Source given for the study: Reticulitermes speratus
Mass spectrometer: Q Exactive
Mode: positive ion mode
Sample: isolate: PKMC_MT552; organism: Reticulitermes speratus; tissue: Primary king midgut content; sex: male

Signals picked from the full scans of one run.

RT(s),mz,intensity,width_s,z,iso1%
2766,281.2474,2.5e4,99,-,-
2766,383.3309,2.4e4,17,-,-
2766,244.1545,2.2e4,16,-,-
2768,243.0426,2.3e4,107,-,-
2770,736.7548,6.8e4,12,1,48
2770,304.3090,2.1e4,23,-,-
2771,912.7878,6.4e4,12,-,-
2771,329.1206,5.4e4,546,-,-
2771,780.7815,5.1e4,12,1,50
2774,959.7321,6.7e4,25,-,-
2774,787.6786,6.1e4,11,1,58
2774,252.9972,2.6e4,51,-,-
2774,802.7646,2.3e4,11,-,-
2774,313.2735,2.1e4,86,-,-
2776,762.2199,3.4e4,9,-,-
2777,263.0913,3.1e4,89,-,-
2777,233.1535,2.3e4,148,-,-
2779,748.7547,2.6e4,12,-,-
2779,252.2170,2.2e4,287,-,-
2779,777.7530,2.1e4,19,-,-
2779,333.9743,2.0e4,70,-,-
2781,877.7261,4.7e4,12,1,78
2781,478.2394,2.5e4,38,-,-
2781,237.1373,2.2e4,127,-,-
2783,287.0738,4.1e4,500,-,-
2783,788.4476,3.6e4,17,-,-
2787,904.7475,3.4e4,10,-,-
2787,423.7769,2.1e4,11,-,-
2789,881.7007,9.4e4,33,1,54
2789,865.7257,3.8e4,26,1,54
2789,903.7415,3.2e4,13,-,-
2789,287.2373,2.2e4,13,-,-
2796,926.8034,9.8e4,11,1,82
2796,682.6720,3.8e4,15,1,57
2796,947.7347,3.6e4,7,-,-
2800,957.7743,4.1e4,24,-,-
2800,750.7705,3.1e4,15,-,-
2804,901.8045,3.1e4,11,-,-
2806,886.7867,7.3e4,25,1,54
2806,762.7696,3.0e4,10,-,-
